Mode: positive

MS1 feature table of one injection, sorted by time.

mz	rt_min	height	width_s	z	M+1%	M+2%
424.377	13.89	7.8e1	11	-	-	-
615.490	13.89	5.5e1	4	-	-	-
436.389	13.89	4.5e1	19	-	-	-
448.387	13.89	4.0e1	9	-	-	-
438.391	13.90	9.1e1	7	-	-	-
454.382	13.90	4.7e1	6	-	-	-
396.335	13.90	4.1e1	5	-	-	-
791.595	13.91	4.5e1	22	-	-	-
153.956	13.91	3.4e1	6	-	-	-
182.962	13.92	8.5e1	11	-	-	-
747.572	13.92	4.6e1	23	-	-	-
462.406	13.92	3.7e1	4	-	-	-
482.410	13.93	7.6e1	5	-	-	-
410.361	13.93	6.2e1	9	-	-	-
149.954	13.93	6.2e1	44	-	-	-
335.279	13.93	4.2e1	7	-	-	-
615.493	13.94	4.7e1	9	-	-	-
145.954	13.94	3.3e1	3	-	-	-
151.950	13.94	3.4e1	10	-	-	-
165.987	13.95	3.5e1	14	-	-	-
454.372	13.96	5.4e1	16	-	-	-
584.471	13.97	3.4e1	15	-	-	-
396.335	13.98	3.6e1	3	-	-	-
394.349	13.99	3.4e1	5	-	-	-
422.373	14.00	3.6e1	5	-	-	-
440.363	14.01	6.5e1	35	-	-	-
424.372	14.01	6.3e1	5	-	-	-
145.956	14.01	3.7e1	23	-	-	-
703.542	14.02	5.2e1	21	-	-	-
158.966	14.02	3.9e1	23	-	-	-
223.991	14.03	6.1e1	10	-	-	-
396.345	14.03	4.4e1	6	-	-	-
462.407	14.03	3.7e1	5	-	-	-
716.535	14.03	3.5e1	4	-	-	-
142.992	14.03	3.5e1	23	-	-	-
439.392	14.03	3.4e1	7	-	-	-
482.405	14.05	8.8e1	6	-	-	-
436.389	14.06	4.4e1	16	-	-	-
165.987	14.06	3.3e1	4	-	-	-
158.002	14.06	3.2e1	10	-	-	-
702.531	14.06	1.1e2	7	-	-	-
512.416	14.07	4.9e1	4	1	42	-
421.359	14.07	3.8e1	7	-	-	-
243.880	14.08	4.5e1	5	-	-	-
468.394	14.09	4.5e1	5	-	-	-
156.991	14.09	3.6e1	11	-	-	-
454.376	14.10	5.4e1	3	-	-	-
540.451	14.10	4.3e1	6	-	-	-
475.410	14.10	3.5e1	7	-	-	-
659.513	14.11	5.9e1	32	-	-	-
572.444	14.11	5.5e1	26	1	37	-
615.490	14.12	5.7e1	13	-	-	-
498.399	14.12	4.7e1	13	-	-	-
616.477	14.12	3.6e1	10	-	-	-
379.309	14.12	3.4e1	8	-	-	-
335.274	14.12	4.2e1	12	-	-	-
366.319	14.12	4.2e1	14	-	-	-
151.954	14.13	4.0e1	19	-	-	-
529.435	14.13	3.9e1	5	-	-	-
439.401	14.13	3.7e1	6	-	-	-
165.990	14.13	3.6e1	15	-	-	-
482.403	14.14	9.1e1	8	-	-	-
475.405	14.14	3.4e1	6	-	-	-
448.391	14.15	4.0e1	10	-	-	-
452.410	14.16	8.1e1	6	-	-	-
528.417	14.17	6.7e1	10	-	-	-
408.366	14.18	5.7e1	11	-	-	-
115.964	14.18	4.2e1	15	-	-	-
223.989	14.18	8.3e1	32	-	-	-
747.566	14.18	4.3e1	18	-	-	-
478.432	14.18	3.5e1	14	-	-	-
149.954	14.20	5.9e1	23	-	-	-
153.956	14.20	3.6e1	7	-	-	-
412.388	14.20	3.3e1	16	-	-	-
186.979	14.21	6.4e1	27	1	17	-
396.339	14.21	4.7e1	9	-	-	-
394.348	14.21	3.9e1	5	-	-	-
153.953	14.21	3.5e1	6	-	-	-
482.408	14.22	9.9e1	7	-	-	-
356.390	14.22	5.2e1	12	1	31	-
115.966	14.22	4.5e1	13	-	-	-
421.352	14.22	4.2e1	10	-	-	-
512.421	14.22	4.2e1	5	-	-	-
496.420	14.23	6.4e1	16	-	-	-
572.455	14.23	4.7e1	3	-	-	-
443.335	14.23	4.5e1	7	-	-	-
465.402	14.23	4.1e1	6	-	-	-
483.417	14.24	4.3e1	6	-	-	-
426.406	14.24	4.2e1	20	-	-	-
678.250	14.24	3.9e1	7	-	-	-
661.230	14.25	1.1e2	10	1	39	-
703.545	14.25	4.3e1	4	1	43	-
542.431	14.25	3.5e1	5	1	54	-
556.443	14.25	3.3e1	5	-	-	-
422.371	14.26	3.9e1	15	-	-	-
678.257	14.26	3.7e1	3	-	-	-
586.466	14.26	3.2e1	3	-	-	-
394.343	14.27	4.5e1	5	-	-	-
284.914	14.27	3.8e1	6	-	-	-
487.360	14.27	3.7e1	8	-	-	-
460.387	14.27	3.3e1	4	-	-	-
438.389	14.28	1.0e2	10	-	-	-
450.406	14.28	5.3e1	11	-	-	-
483.409	14.28	3.7e1	8	-	-	-
149.023	14.28	3.5e1	43	-	-	-
424.379	14.29	6.2e1	22	-	-	-
572.443	14.29	5.2e1	7	-	-	-
394.347	14.30	3.2e1	6	-	-	-
453.419	14.31	4.4e1	7	-	-	-
410.360	14.32	6.1e1	5	-	-	-
703.543	14.32	4.1e1	6	-	-	-
443.333	14.32	3.5e1	4	-	-	-
141.983	14.33	7.3e1	21	-	-	-
408.367	14.33	5.4e1	3	-	-	-
153.954	14.33	3.4e1	7	-	-	-
483.402	14.34	3.6e1	5	-	-	-
487.370	14.35	5.0e1	5	-	-	-
151.953	14.35	3.4e1	11	-	-	-
468.385	14.35	5.3e1	7	-	-	-
540.441	14.35	4.4e1	11	-	-	-
491.440	14.35	3.2e1	9	-	-	-
478.437	14.36	6.1e1	14	-	-	-
476.422	14.36	5.3e1	27	-	-	-
145.956	14.36	3.7e1	12	-	-	-
528.416	14.37	7.7e1	10	-	-	-
186.981	14.37	7.0e1	12	-	-	-
490.433	14.37	3.4e1	4	-	-	-
527.435	14.38	4.7e1	41	-	-	-
366.319	14.38	4.2e1	13	-	-	-
284.913	14.38	4.1e1	5	-	-	-
428.407	14.38	3.4e1	5	-	-	-
492.453	14.39	4.2e1	6	-	-	-
423.345	14.39	3.5e1	6	-	-	-
615.498	14.39	3.5e1	3	-	-	-
410.347	14.40	6.4e1	4	-	-	-
454.370	14.40	4.8e1	5	-	-	-
529.444	14.40	4.5e1	10	-	-	-
427.391	14.40	4.5e1	5	-	-	-
377.321	14.41	4.0e1	25	-	-	-
659.524	14.41	3.7e1	8	-	-	-
702.535	14.41	7.5e1	8	-	-	-
422.374	14.41	3.8e1	5	-	-	-
335.275	14.42	4.6e1	12	-	-	-
571.471	14.42	4.4e1	3	-	-	-
462.406	14.43	4.5e1	21	-	-	-
512.412	14.44	5.0e1	7	-	-	-
556.446	14.45	3.9e1	3	-	-	-
443.333	14.45	3.9e1	6	-	-	-
540.445	14.46	4.7e1	4	-	-	-
427.385	14.46	4.5e1	7	-	-	-
366.323	14.46	4.4e1	11	-	-	-
465.412	14.46	4.3e1	3	-	-	-
115.967	14.46	4.2e1	9	-	-	-
478.441	14.47	6.2e1	3	-	-	-
480.452	14.47	5.2e1	5	1	44	-
498.399	14.47	4.9e1	9	-	-	-
504.446	14.47	3.9e1	9	-	-	-
408.363	14.47	7.1e1	16	-	-	-
440.362	14.47	7.0e1	4	-	-	-
572.454	14.47	6.6e1	6	-	-	-
450.408	14.47	5.2e1	18	-	-	-
438.391	14.48	9.4e1	19	-	-	-
186.980	14.48	6.0e1	3	-	-	-
145.958	14.48	4.1e1	3	-	-	-
452.407	14.49	1.0e2	37	-	-	-
542.434	14.49	4.3e1	10	-	-	-
379.312	14.50	3.8e1	7	-	-	-
496.429	14.51	6.2e1	8	-	-	-
476.427	14.51	5.5e1	4	-	-	-
475.411	14.51	4.2e1	16	-	-	-
584.483	14.51	3.9e1	8	-	-	-
462.411	14.51	3.7e1	5	-	-	-
484.386	14.52	8.6e1	53	-	-	-
335.280	14.52	4.2e1	10	-	-	-
419.341	14.52	3.2e1	10	-	-	-
466.430	14.53	7.5e1	17	-	-	-
410.351	14.53	6.7e1	5	-	-	-
401.287	14.53	4.2e1	4	-	-	-
367.188	14.53	3.5e1	14	-	-	-
243.887	14.53	5.5e1	5	-	-	-
490.434	14.53	5.2e1	5	-	-	-
453.418	14.53	4.1e1	9	-	-	-
527.427	14.53	3.3e1	6	-	-	-
509.409	14.53	3.3e1	8	-	-	-
658.515	14.54	9.0e1	22	-	-	-
149.022	14.54	3.8e1	5	-	-	-
659.510	14.54	3.5e1	9	-	-	-
464.422	14.56	7.5e1	6	-	-	-
243.885	14.56	5.6e1	36	-	-	-
366.324	14.56	4.8e1	4	-	-	-
426.403	14.56	3.7e1	9	-	-	-
380.327	14.56	3.6e1	3	-	-	-
410.358	14.57	7.7e1	3	-	-	-
487.367	14.57	3.7e1	5	-	-	-
394.345	14.57	3.6e1	5	-	-	-
427.389	14.58	4.4e1	6	-	-	-
151.951	14.58	3.3e1	18	-	-	-
141.983	14.59	8.7e1	26	-	-	-
379.303	14.59	3.6e1	3	-	-	-
437.381	14.59	3.2e1	18	-	-	-
482.415	14.59	9.7e1	7	-	-	-
452.414	14.59	9.5e1	4	-	-	-
498.397	14.59	5.1e1	5	-	-	-
468.383	14.59	4.6e1	4	-	-	-
530.452	14.59	3.5e1	4	-	-	-
703.549	14.59	3.3e1	12	-	-	-
366.319	14.60	5.5e1	11	-	-	-
615.500	14.60	4.7e1	11	-	-	-
628.511	14.60	4.6e1	8	-	-	-
421.355	14.60	3.6e1	6	-	-	-
223.987	14.61	7.8e1	12	-	-	-
490.441	14.61	6.1e1	15	-	-	-
512.418	14.61	5.9e1	17	-	-	-
115.965	14.61	4.6e1	21	-	-	-
586.462	14.61	3.4e1	5	-	-	-
502.436	14.61	3.4e1	8	-	-	-
153.954	14.61	3.3e1	12	-	-	-
428.418	14.62	3.8e1	10	-	-	-
562.524	14.62	3.4e1	12	-	-	-
790.593	14.62	3.3e1	5	-	-	-
476.418	14.63	5.8e1	10	-	-	-
479.433	14.63	5.0e1	6	-	-	-
396.338	14.63	4.7e1	14	-	-	-
527.440	14.63	4.6e1	5	-	-	-
548.509	14.63	3.7e1	11	-	-	-
110.019	14.63	3.3e1	11	-	-	-
478.438	14.64	8.2e1	8	-	-	-
145.955	14.64	3.7e1	13	-	-	-
614.485	14.65	9.6e1	8	1	46	-
542.441	14.65	6.8e1	5	-	-	-
572.456	14.65	5.8e1	6	-	-	-
487.376	14.65	3.7e1	4	-	-	-
566.565	14.65	3.4e1	4	-	-	-
552.544	14.65	3.4e1	5	-	-	-
284.911	14.65	5.0e1	13	-	-	-
462.400	14.65	3.9e1	11	-	-	-
508.477	14.65	3.6e1	14	-	-	-
529.447	14.66	6.0e1	5	-	-	-
659.516	14.66	4.7e1	17	-	-	-
452.410	14.67	1.1e2	11	-	-	-
637.303	14.67	5.1e1	4	-	-	-
422.373	14.67	3.9e1	7	-	-	-
615.496	14.68	4.5e1	3	-	-	-
491.438	14.68	3.7e1	4	-	-	-
436.388	14.68	3.5e1	5	-	-	-
488.414	14.69	4.4e1	5	-	-	-
526.428	14.70	1.0e2	10	-	-	-
482.401	14.70	6.9e1	4	-	-	-
494.466	14.70	5.5e1	12	-	-	-
149.025	14.70	4.8e1	24	-	-	-
632.607	14.70	3.3e1	5	-	-	-
637.312	14.71	6.1e1	8	1	45	-
465.404	14.71	5.9e1	3	-	-	-
506.474	14.71	5.2e1	3	-	-	-
467.438	14.71	3.8e1	4	-	-	-
174.958	14.71	3.3e1	7	-	-	-
438.396	14.71	9.3e1	5	-	-	-
746.561	14.72	5.3e1	10	-	-	-
436.380	14.73	3.8e1	4	-	-	-
256.265	14.74	7.6e1	6	-	-	-
496.441	14.74	7.4e1	5	-	-	-
479.430	14.74	4.3e1	6	-	-	-
469.319	14.74	4.3e1	6	-	-	-
419.344	14.74	4.1e1	7	-	-	-
401.287	14.74	3.5e1	5	-	-	-
528.415	14.75	8.2e1	8	-	-	-
464.419	14.75	7.2e1	9	-	-	-
550.528	14.75	4.7e1	11	-	-	-
477.410	14.75	4.2e1	3	-	-	-
143.961	14.76	1.0e2	55	-	-	-
614.493	14.76	8.8e1	12	-	-	-
529.439	14.76	6.0e1	16	-	-	-
530.458	14.76	3.5e1	4	-	-	-
451.398	14.76	3.3e1	5	-	-	-
174.961	14.76	3.3e1	7	-	-	-
556.451	14.76	6.4e1	6	-	-	-
284.907	14.76	5.3e1	4	-	-	-
584.482	14.76	4.3e1	10	-	-	-
564.549	14.76	3.7e1	5	-	-	-
571.464	14.77	4.1e1	7	-	-	-
566.557	14.77	3.7e1	9	-	-	-
470.467	14.77	3.2e1	4	-	-	-
476.417	14.78	6.6e1	7	-	-	-
572.447	14.78	6.0e1	13	-	-	-
546.502	14.78	3.7e1	12	-	-	-
507.464	14.78	3.4e1	12	-	-	-
410.354	14.79	7.1e1	17	-	-	-
628.512	14.79	3.7e1	7	-	-	-
608.609	14.79	3.3e1	3	-	-	-
445.328	14.80	4.7e1	8	-	-	-
145.955	14.80	3.9e1	11	-	-	-
505.448	14.80	3.3e1	4	-	-	-
411.365	14.80	3.3e1	9	-	-	-
488.421	14.81	4.4e1	4	-	-	-
522.496	14.81	4.3e1	15	-	-	-
456.447	14.81	3.9e1	4	-	-	-
592.573	14.81	3.7e1	5	-	-	-
454.447	14.82	5.7e1	4	-	-	-
508.484	14.82	4.4e1	4	-	-	-
544.474	14.82	3.6e1	9	-	-	-
442.430	14.82	3.5e1	5	-	-	-
468.446	14.83	9.0e1	9	-	-	-
223.990	14.83	7.4e1	8	-	-	-
450.400	14.83	5.0e1	11	-	-	-
481.452	14.83	4.9e1	8	-	-	-
494.465	14.84	7.7e1	5	-	-	-
540.457	14.84	4.7e1	4	-	-	-
510.499	14.84	4.2e1	3	-	-	-
440.423	14.84	3.9e1	4	-	-	-
703.549	14.84	3.6e1	10	-	-	-
606.582	14.84	3.6e1	8	-	-	-
140.996	14.85	8.5e1	53	-	-	-
421.351	14.85	4.1e1	23	-	-	-
574.535	14.85	3.8e1	6	-	-	-
401.292	14.86	5.1e1	5	-	-	-
380.330	14.86	5.1e1	17	-	-	-
531.451	14.86	4.8e1	4	-	-	-
538.529	14.86	4.6e1	8	-	-	-
519.461	14.86	4.1e1	6	-	-	-
540.547	14.86	3.2e1	2	-	-	-
588.541	14.86	3.2e1	9	-	-	-
544.488	14.87	4.9e1	3	-	-	-
467.445	14.87	4.8e1	5	-	-	-
464.421	14.88	7.5e1	16	-	-	-
508.491	14.88	6.2e1	3	-	-	-
408.362	14.88	5.4e1	9	-	-	-
456.457	14.88	4.9e1	15	-	-	-
527.433	14.88	4.5e1	9	-	-	-
396.343	14.88	4.5e1	3	-	-	-
144.982	14.88	4.4e1	19	-	-	-
448.395	14.88	3.2e1	5	-	-	-
283.283	14.89	9.1e1	13	-	-	-
284.910	14.89	5.4e1	6	-	-	-
546.496	14.89	4.7e1	7	-	-	-
615.497	14.89	4.5e1	4	-	-	-
590.560	14.89	4.1e1	5	-	-	-
438.389	14.90	8.4e1	28	-	-	-
476.426	14.90	6.2e1	14	-	-	-
465.416	14.90	4.6e1	4	-	-	-
571.481	14.90	4.3e1	7	-	-	-
419.335	14.90	4.1e1	5	-	-	-
477.417	14.90	3.9e1	11	-	-	-
466.437	14.91	1.1e2	13	-	-	-
141.985	14.91	8.0e1	11	-	-	-
467.432	14.91	5.2e1	4	-	-	-
534.497	14.91	5.1e1	3	-	-	-
516.457	14.91	4.9e1	8	-	-	-
541.449	14.91	4.5e1	13	-	-	-
536.515	14.91	4.3e1	12	-	-	-
533.487	14.91	3.3e1	7	-	-	-
410.350	14.92	7.7e1	9	-	-	-
450.406	14.92	5.4e1	23	-	-	-
493.452	14.92	4.5e1	4	-	-	-
394.345	14.92	3.6e1	5	-	-	-
604.567	14.92	3.6e1	5	-	-	-
335.280	14.93	5.8e1	10	-	-	-
543.429	14.93	3.8e1	6	-	-	-
574.522	14.94	3.8e1	7	-	-	-
528.415	14.94	1.1e2	8	-	-	-
476.416	14.94	5.8e1	4	-	-	-
474.408	14.94	4.1e1	5	-	-	-
503.422	14.94	3.4e1	4	-	-	-
435.365	14.94	3.3e1	3	-	-	-
495.468	14.95	5.2e1	4	-	-	-
592.575	14.95	4.6e1	5	-	-	-
562.537	14.95	4.6e1	7	-	-	-
439.395	14.95	3.2e1	5	-	-	-
614.487	14.96	1.1e2	13	-	-	-
512.410	14.96	6.1e1	7	-	-	-
534.504	14.96	5.8e1	6	-	-	-
584.490	14.96	5.0e1	3	-	-	-
442.441	14.96	4.7e1	17	-	-	-
484.385	14.97	1.1e2	23	1	51	-
556.449	14.97	6.4e1	9	-	-	-
422.370	14.97	4.9e1	13	-	-	-
174.959	14.97	3.8e1	7	-	-	-
716.547	14.97	3.6e1	6	-	-	-
646.630	14.97	3.2e1	4	-	-	-
520.490	14.98	8.2e1	6	1	48	-
542.442	14.98	6.3e1	15	-	-	-
380.332	14.98	4.8e1	6	-	-	-
532.478	14.99	8.4e1	9	-	-	-
488.413	14.99	4.6e1	8	-	-	-
590.569	14.99	4.1e1	3	-	-	-
433.351	14.99	3.3e1	5	-	-	-
658.512	15.00	8.3e1	10	-	-	-
491.429	15.00	5.3e1	4	-	-	-
544.490	15.00	5.1e1	5	-	-	-
151.953	15.00	3.4e1	30	-	-	-
498.402	15.00	7.5e1	8	-	-	-
475.410	15.00	5.6e1	24	-	-	-
524.514	15.00	4.9e1	13	-	-	-
571.464	15.00	4.6e1	6	-	-	-
580.570	15.00	4.5e1	3	-	-	-
579.547	15.00	3.9e1	5	-	-	-
496.461	15.01	1.2e2	7	-	-	-
572.456	15.01	7.7e1	4	-	-	-
556.458	15.01	7.2e1	4	-	-	-
540.443	15.01	6.3e1	4	-	-	-
543.446	15.01	4.3e1	7	-	-	-
